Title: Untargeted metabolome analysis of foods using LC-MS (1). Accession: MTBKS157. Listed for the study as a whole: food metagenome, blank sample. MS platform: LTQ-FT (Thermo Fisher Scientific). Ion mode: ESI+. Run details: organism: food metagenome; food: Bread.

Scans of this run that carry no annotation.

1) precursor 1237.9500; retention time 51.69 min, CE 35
| m/z | rel. int. |
|---|---|
| 545.3022 | 7 |
| 730.1949 | 5 |
| 768.3445 | 13 |
| 841.4701 | 8 |
| 845.9113 | 73 |
| 922.7432 | 17 |
| 926.6377 | 7 |
| 980.0516 | 14 |
| 1021.4587 | 15 |
| 1022.6223 | 21 |
| 1031.9581 | 14 |
| 1040.1017 | 11 |
| 1049.8308 | 12 |
| 1055.0098 | 18 |
| 1066.9208 | 30 |
| 1075.5001 | 18 |
| 1089.6580 | 7 |
| 1161.5667 | 9 |
| 1167.1152 | 77 |
| 1173.4543 | 16 |
| 1207.2539 | 12 |
| 1209.0730 | 100 |
| 1211.4330 | 78 |
| 1218.1033 | 32 |
| 1220.5658 | 19 |

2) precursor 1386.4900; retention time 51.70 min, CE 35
| m/z | rel. int. |
|---|---|
| 645.7365 | 26 |
| 826.2849 | 14 |
| 842.6163 | 5 |
| 851.1451 | 35 |
| 957.5604 | 46 |
| 1075.2133 | 5 |
| 1142.1373 | 23 |
| 1328.7383 | 45 |
| 1354.1017 | 39 |
| 1368.7617 | 16 |
| 1370.4696 | 100 |

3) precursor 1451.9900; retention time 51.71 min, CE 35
| m/z | rel. int. |
|---|---|
| 396.3969 | 12 |
| 507.3603 | 15 |
| 1143.8606 | 18 |
| 1207.7404 | 34 |
| 1226.1783 | 13 |
| 1251.9177 | 24 |
| 1292.8430 | 14 |
| 1303.8789 | 11 |
| 1344.7878 | 89 |
| 1377.2383 | 100 |
| 1386.2194 | 92 |
| 1397.0342 | 54 |
| 1406.5948 | 36 |

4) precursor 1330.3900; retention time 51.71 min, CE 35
| m/z | rel. int. |
|---|---|
| 1282.8438 | 100 |
| 1286.2440 | 7 |
| 1299.9722 | 18 |
| 1313.9550 | 37 |

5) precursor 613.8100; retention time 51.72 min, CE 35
| m/z | rel. int. |
|---|---|
| 224.0211 | 10 |
| 344.4040 | 30 |
| 439.1319 | 6 |
| 450.3217 | 42 |
| 498.0821 | 18 |
| 533.6226 | 15 |
| 547.2171 | 98 |
| 567.4427 | 18 |
| 569.6445 | 68 |
| 579.8302 | 18 |
| 581.8823 | 28 |
| 585.5620 | 16 |
| 595.8104 | 95 |
| 596.9286 | 100 |

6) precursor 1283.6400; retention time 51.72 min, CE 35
| m/z | rel. int. |
|---|---|
| 366.1180 | 22 |
| 621.8932 | 18 |
| 635.7336 | 18 |
| 709.6794 | 10 |
| 720.7543 | 23 |
| 1122.5059 | 9 |
| 1152.9333 | 20 |
| 1192.8684 | 100 |
| 1238.9238 | 21 |
| 1240.7449 | 45 |
| 1265.5646 | 11 |

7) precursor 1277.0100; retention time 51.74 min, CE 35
| m/z | rel. int. |
|---|---|
| 528.5558 | 30 |
| 1205.5817 | 100 |
| 1241.7803 | 29 |
| 1249.1090 | 31 |

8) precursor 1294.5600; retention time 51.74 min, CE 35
| m/z | rel. int. |
|---|---|
| 377.3846 | 47 |
| 456.0936 | 18 |
| 570.7119 | 28 |
| 614.5234 | 35 |
| 654.2015 | 23 |
| 730.2162 | 14 |
| 834.5248 | 61 |
| 847.6232 | 21 |
| 883.4691 | 20 |
| 938.5336 | 27 |
| 939.5673 | 42 |
| 1103.6217 | 43 |
| 1104.2736 | 29 |
| 1105.9248 | 21 |
| 1136.8987 | 27 |
| 1154.4532 | 88 |
| 1155.9515 | 37 |
| 1159.5710 | 39 |
| 1203.4104 | 15 |
| 1215.8035 | 21 |
| 1216.7854 | 34 |
| 1221.7437 | 25 |
| 1225.7097 | 22 |
| 1235.9788 | 100 |
| 1248.4888 | 19 |
| 1265.4493 | 20 |
| 1275.8845 | 66 |
| 1277.1287 | 26 |

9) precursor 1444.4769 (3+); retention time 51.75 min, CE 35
| m/z | rel. int. |
|---|---|
| 1817.3162 | 9 |
| 1858.8240 | 5 |
| 1886.0432 | 12 |
| 1887.2550 | 56 |
| 1890.5911 | 100 |
| 1903.5128 | 11 |
| 1910.1394 | 12 |
| 1914.7318 | 5 |
| 1922.7435 | 6 |
| 1929.9830 | 20 |
| 1948.2482 | 29 |
| 1950.5197 | 18 |
| 1954.8499 | 6 |
| 1967.7092 | 4 |
| 1970.0336 | 38 |
| 1976.4915 | 10 |
| 1983.9197 | 6 |
| 1987.7301 | 23 |
| 1991.5319 | 4 |
| 1992.3772 | 4 |
| 1998.4423 | 16 |

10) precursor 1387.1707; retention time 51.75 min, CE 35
| m/z | rel. int. |
|---|---|
| 951.8336 | 100 |
| 1034.5228 | 37 |
| 1369.6215 | 63 |
| 1373.7513 | 26 |

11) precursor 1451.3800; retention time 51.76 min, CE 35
| m/z | rel. int. |
|---|---|
| 768.3542 | 25 |
| 803.2921 | 40 |
| 1164.2905 | 33 |
| 1225.4612 | 31 |
| 1391.0713 | 9 |
| 1400.8572 | 100 |
| 1416.8922 | 26 |

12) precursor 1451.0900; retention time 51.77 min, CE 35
| m/z | rel. int. |
|---|---|
| 429.9528 | 22 |
| 501.8131 | 31 |
| 845.8254 | 100 |
| 943.7538 | 40 |
| 959.6769 | 32 |
| 1164.8533 | 44 |
